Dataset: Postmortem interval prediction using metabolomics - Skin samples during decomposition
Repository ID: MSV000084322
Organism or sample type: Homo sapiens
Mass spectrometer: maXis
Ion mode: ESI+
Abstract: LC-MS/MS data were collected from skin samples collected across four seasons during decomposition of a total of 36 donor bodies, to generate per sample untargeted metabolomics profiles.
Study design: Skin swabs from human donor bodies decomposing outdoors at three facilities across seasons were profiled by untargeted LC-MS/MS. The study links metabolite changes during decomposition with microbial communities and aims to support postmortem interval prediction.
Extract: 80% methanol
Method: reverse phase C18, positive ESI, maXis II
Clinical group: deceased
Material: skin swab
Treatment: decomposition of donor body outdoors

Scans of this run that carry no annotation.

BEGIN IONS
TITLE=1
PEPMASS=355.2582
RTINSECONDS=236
139.1113 48
173.1202 81
275.2046 67
293.2128 252
311.1753 46
311.2148 366
312.2206 83
353.1312 48
353.2369 67
355.2617 999
END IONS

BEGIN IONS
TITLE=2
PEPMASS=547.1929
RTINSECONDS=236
211.0964 33
233.0809 115
261.1072 81
307.1629 56
337.0341 79
337.1029 999
338.1098 217
544.2586 51
544.3366 38
545.2867 36
END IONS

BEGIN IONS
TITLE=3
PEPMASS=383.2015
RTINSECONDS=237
92.0548 346
95.0492 359
99.0468 346
131.0686 350
185.1143 355
259.1390 999
365.2019 434
381.1878 517
381.2709 486
383.2024 859
END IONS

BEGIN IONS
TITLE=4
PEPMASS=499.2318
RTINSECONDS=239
142.0851 30
233.0811 33
245.1164 30
261.1109 999
262.1154 121
293.1757 35
293.2130 36
302.1641 31
478.2999 34
497.3219 52
END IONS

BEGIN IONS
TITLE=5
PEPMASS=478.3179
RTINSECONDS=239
133.0881 562
154.1604 512
168.0597 500
227.1269 892
234.1509 500
443.2769 568
460.2287 549
460.3112 968
461.2859 643
476.3161 999
END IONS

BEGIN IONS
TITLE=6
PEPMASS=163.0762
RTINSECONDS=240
105.0337 674
131.0576 164
163.0782 999
END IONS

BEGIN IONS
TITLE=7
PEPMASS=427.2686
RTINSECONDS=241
125.0678 95
197.1278 141
209.1073 132
279.1694 95
361.1668 153
408.2583 106
425.1950 99
425.2311 204
425.2508 235
427.2716 999
END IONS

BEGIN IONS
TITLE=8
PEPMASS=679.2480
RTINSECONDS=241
131.0885 90
251.1674 100
257.1554 87
294.1822 87
337.1014 692
351.2216 98
360.2203 83
365.1317 999
365.1968 81
366.1364 223
END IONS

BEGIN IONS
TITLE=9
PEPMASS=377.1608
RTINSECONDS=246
105.0313 137
160.9885 135
179.0018 141
215.0235 146
258.0989 999
277.0796 94
295.0829 341
313.0694 88
313.0950 164
314.1011 79
END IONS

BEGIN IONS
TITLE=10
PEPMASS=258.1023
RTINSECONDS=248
105.0338 284
117.0910 204
160.9944 172
163.0770 423
164.0781 416
197.0150 309
215.0231 425
240.1304 337
240.1930 999
258.1010 365
END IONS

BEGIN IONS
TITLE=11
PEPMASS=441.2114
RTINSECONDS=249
88.1192 179
105.0709 176
115.0309 200
233.0846 321
268.2294 231
277.1203 192
285.2222 205
311.2168 294
439.2221 276
441.2176 999
END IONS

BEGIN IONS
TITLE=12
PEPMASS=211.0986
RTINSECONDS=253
93.0710 90
105.0330 250
106.0410 62
121.0997 37
123.0398 41
131.0730 38
149.0622 999
150.0648 125
157.1049 47
192.1151 53
END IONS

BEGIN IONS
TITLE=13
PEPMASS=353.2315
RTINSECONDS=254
123.0493 73
245.1880 46
273.2043 43
277.2203 50
316.1980 68
317.2130 57
335.2295 52
351.0960 47
351.2108 694
353.2271 999
END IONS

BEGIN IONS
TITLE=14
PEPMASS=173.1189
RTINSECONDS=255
109.0932 999
122.0138 597
130.9783 781
137.1027 459
149.0099 827
169.0426 402
END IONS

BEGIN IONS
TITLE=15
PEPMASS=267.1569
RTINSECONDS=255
153.0856 70
159.1173 88
161.1181 77
178.1190 65
203.1767 72
222.9808 86
248.1703 72
249.1495 92
251.1953 284
267.1554 999
END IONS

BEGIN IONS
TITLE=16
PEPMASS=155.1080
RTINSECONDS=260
91.0526 235
95.0899 259
109.1045 999
125.9446 100
137.0846 259
137.1019 201
155.1040 729
END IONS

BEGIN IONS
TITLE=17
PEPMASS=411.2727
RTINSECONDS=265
223.1212 82
259.1380 95
277.2179 139
291.2440 81
295.2311 131
320.1928 89
395.1971 101
409.2232 108
409.2778 260
411.2764 999
END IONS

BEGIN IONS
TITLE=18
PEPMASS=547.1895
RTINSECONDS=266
194.1295 46
233.0783 205
261.1100 87
262.1146 71
335.1793 38
337.1034 999
338.1027 230
544.3220 57
544.3679 77
545.3423 42
END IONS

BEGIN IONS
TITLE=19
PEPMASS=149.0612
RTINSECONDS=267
98.0040 13
105.0329 218
149.0581 999
END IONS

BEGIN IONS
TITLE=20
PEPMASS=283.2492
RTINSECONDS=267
97.0485 51
112.0862 204
121.1073 52
122.1048 59
125.0808 52
169.0835 50
221.1180 56
225.1333 60
249.1906 81
283.2509 999
END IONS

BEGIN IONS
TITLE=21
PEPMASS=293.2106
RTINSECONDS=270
93.0695 695
105.0719 632
151.1143 459
183.0843 551
187.1118 626
264.7303 368
273.1808 844
275.2038 999
277.2196 994
291.1895 683
END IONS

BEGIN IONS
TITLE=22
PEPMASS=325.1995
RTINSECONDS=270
99.0688 319
154.1216 462
179.1090 525
225.1682 344
291.2080 462
306.1761 420
308.1916 567
309.2031 999
323.2242 592
323.2834 424
END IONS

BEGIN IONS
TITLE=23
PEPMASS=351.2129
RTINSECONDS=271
93.0735 39
225.1170 34
235.1393 65
239.0606 31
281.2144 34
299.2170 40
315.1845 40
349.1135 30
349.2006 238
351.2107 999
END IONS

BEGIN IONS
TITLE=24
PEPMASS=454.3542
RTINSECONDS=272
158.1244 125
233.0694 81
243.1319 76
268.2303 87
282.1799 136
306.1973 67
452.1919 100
452.2484 89
452.3302 123
454.3529 999
END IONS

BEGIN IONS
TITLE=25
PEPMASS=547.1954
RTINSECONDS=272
233.0747 108
261.1073 122
309.1574 64
335.1364 65
335.1833 183
336.1861 81
337.0994 999
338.1066 279
545.2657 90
545.3539 62
END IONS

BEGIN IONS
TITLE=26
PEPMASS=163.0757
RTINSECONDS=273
105.0342 327
163.0733 999
END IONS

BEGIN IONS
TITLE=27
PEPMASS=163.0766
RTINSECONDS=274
105.0355 353
121.9624 57
163.0777 999
END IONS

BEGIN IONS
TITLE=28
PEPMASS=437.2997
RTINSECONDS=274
223.1315 71
284.1886 82
290.2083 60
297.2029 61
419.2585 61
419.2917 64
435.1968 80
435.2387 153
435.2757 384
437.2958 999
END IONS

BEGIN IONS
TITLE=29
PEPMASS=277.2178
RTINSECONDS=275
97.1056 558
108.0884 574
109.1060 566
123.0475 558
203.1204 480
207.1259 999
241.2001 558
259.2144 881
260.2091 487
261.1231 755
END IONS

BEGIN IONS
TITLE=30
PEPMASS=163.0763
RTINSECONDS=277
105.0373 592
106.0335 55
163.0785 999
END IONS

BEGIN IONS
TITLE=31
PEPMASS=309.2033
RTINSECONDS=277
109.0600 287
143.0847 192
233.1405 248
275.2007 326
289.1837 266
291.1989 557
292.1964 196
293.1972 186
307.1996 188
309.2004 999
END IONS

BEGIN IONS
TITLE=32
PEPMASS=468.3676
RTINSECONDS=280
128.1529 29
172.1370 79
233.0776 46
261.1090 179
282.1925 35
282.2441 163
283.2485 52
452.2727 31
466.3228 58
468.3689 999
END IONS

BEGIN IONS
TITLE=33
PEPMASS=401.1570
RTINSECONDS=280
163.0871 107
171.0985 107
281.2175 85
300.2558 104
337.2457 153
383.2394 117
399.2062 130
399.2440 124
399.3206 195
401.1566 999
END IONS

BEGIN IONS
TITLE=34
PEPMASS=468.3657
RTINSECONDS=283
128.1380 45
142.1603 40
172.1329 85
233.0923 61
261.1096 333
282.2468 47
453.2401 58
466.3314 70
466.3613 60
468.3693 999
END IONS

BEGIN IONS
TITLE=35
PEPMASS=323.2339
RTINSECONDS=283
91.0550 126
105.0202 96
109.0371 97
145.1043 94
149.0576 181
150.1030 135
305.2333 233
307.1955 125
321.2468 114
323.2349 999
END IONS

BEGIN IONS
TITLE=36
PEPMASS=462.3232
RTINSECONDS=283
169.0710 471
170.0830 765
189.1087 187
290.2122 999
364.2156 259
438.1517 207
460.2465 234
460.2969 281
460.3276 259
462.3171 685
END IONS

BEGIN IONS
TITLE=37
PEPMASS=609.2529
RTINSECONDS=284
183.1029 59
227.1476 76
261.1080 52
337.1016 49
369.1740 61
489.2057 97
549.2238 246
550.2299 98
607.2763 59
609.2506 999
END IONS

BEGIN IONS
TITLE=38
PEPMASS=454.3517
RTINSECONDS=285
95.0721 98
176.1225 95
195.1016 172
226.1108 90
233.0866 294
268.2164 93
295.2260 111
298.1978 409
452.2881 171
454.3516 999
END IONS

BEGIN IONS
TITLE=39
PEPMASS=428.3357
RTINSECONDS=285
186.1509 112
196.2080 131
241.1847 139
242.1637 166
242.2118 962
243.2143 524
245.1788 109
286.1942 222
426.2636 162
428.3359 999
END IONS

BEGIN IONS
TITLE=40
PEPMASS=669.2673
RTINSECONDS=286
227.1442 115
337.1031 176
347.1776 63
353.0991 83
353.1930 170
353.2282 67
429.1996 67
609.2545 200
610.2667 72
669.2690 999
END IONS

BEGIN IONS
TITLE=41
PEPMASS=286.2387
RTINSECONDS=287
163.0561 288
167.1067 246
170.1157 250
173.1254 314
198.1254 352
198.1452 276
242.2102 238
268.1804 280
268.2291 999
269.2290 538
END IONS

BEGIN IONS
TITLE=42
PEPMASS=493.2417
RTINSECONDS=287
247.0909 52
249.0917 74
261.1142 64
261.1964 67
300.2944 49
476.3541 53
490.3513 55
491.2764 72
491.3145 66
493.2377 999
END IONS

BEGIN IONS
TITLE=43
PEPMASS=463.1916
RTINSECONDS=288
168.0661 47
233.0861 105
293.2167 30
347.1017 126
348.1183 30
432.2807 43
460.3121 34
461.2188 29
461.3192 58
463.1912 999
END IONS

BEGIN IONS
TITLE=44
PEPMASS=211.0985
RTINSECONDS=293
105.0358 333
106.0452 74
123.0461 40
135.1189 44
149.0365 104
149.0610 999
150.0640 132
194.1660 44
195.1457 37
211.0979 39
END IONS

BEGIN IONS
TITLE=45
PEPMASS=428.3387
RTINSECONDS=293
226.1741 231
238.2470 207
240.1933 454
272.1830 998
273.1921 321
286.2036 999
408.3204 207
409.3406 164
426.3628 491
428.3399 870
END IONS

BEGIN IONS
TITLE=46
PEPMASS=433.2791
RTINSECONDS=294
135.1206 165
137.0479 391
233.0773 149
278.1745 410
279.1793 183
311.2045 165
367.1564 167
415.2633 191
431.2346 235
433.2735 999
END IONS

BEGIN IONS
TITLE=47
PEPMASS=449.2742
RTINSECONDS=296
153.0439 729
160.9927 551
163.1102 567
189.1114 999
240.1376 421
275.1305 659
297.1529 432
431.2638 805
447.3343 589
447.3643 459
END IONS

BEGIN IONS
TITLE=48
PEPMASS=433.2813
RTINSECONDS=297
136.0630 217
137.0453 465
297.2487 59
333.1800 56
359.3087 61
415.2544 71
415.3031 56
416.2935 64
431.2386 101
433.2797 999
END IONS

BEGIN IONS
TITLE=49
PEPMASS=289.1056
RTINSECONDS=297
93.0793 209
129.1313 179
136.0803 142
159.0982 228
211.2052 185
251.2059 147
269.1720 163
271.1829 241
287.1544 163
289.1026 999
END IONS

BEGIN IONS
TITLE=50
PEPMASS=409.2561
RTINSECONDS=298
193.1395 60
249.1606 57
296.2293 66
384.2462 65
389.3203 88
407.1865 65
407.2224 115
407.2964 58
407.3419 78
409.2584 999
END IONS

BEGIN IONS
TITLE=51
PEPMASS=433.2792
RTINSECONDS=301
128.1091 91
137.0450 545
233.0769 150
290.1632 118
349.1603 103
413.2485 150
415.2434 122
431.2496 213
431.2957 105
433.2782 999
END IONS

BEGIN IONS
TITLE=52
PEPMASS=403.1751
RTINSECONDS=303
111.0869 84
163.0634 104
253.1480 82
259.2052 113
287.0958 77
326.2127 93
367.2091 95
367.2575 82
401.3143 98
403.1695 999
END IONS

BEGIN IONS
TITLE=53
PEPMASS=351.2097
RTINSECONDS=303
97.0974 76
125.0917 94
149.0877 110
161.0917 75
251.1261 91
333.1779 78
333.2752 132
349.2071 319
349.2382 113
351.2112 999
END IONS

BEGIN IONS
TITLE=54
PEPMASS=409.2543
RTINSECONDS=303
105.0675 68
145.1042 56
161.0990 63
254.1315 59
294.2041 60
371.1421 59
389.2270 57
407.2428 104
407.2901 102
409.2525 999
END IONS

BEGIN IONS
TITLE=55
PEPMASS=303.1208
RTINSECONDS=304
111.0776 543
113.0976 669
143.0776 999
145.0653 417
165.1317 524
182.1618 592
249.2266 553
251.1024 640
267.2381 766
301.2985 504
END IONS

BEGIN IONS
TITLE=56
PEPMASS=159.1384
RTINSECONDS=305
89.0566 184
97.9837 89
101.0641 118
103.0763 552
117.0945 105
159.1356 999
END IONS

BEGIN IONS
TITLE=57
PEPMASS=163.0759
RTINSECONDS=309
105.0335 581
163.0766 999
END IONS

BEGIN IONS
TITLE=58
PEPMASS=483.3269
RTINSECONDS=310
123.1185 148
125.0949 139
189.1108 999
190.1215 157
277.2196 349
293.2133 203
295.2281 640
296.2285 171
365.2244 275
481.3146 158
END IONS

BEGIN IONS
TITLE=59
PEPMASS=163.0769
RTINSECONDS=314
105.0371 661
106.0278 128
163.0768 999
END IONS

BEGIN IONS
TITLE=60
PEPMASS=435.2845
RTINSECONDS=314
119.0835 62
121.0399 174
122.0485 52
125.0955 137
149.0621 54
279.2375 75
417.2765 280
418.2465 67
433.2473 90
435.2877 999
END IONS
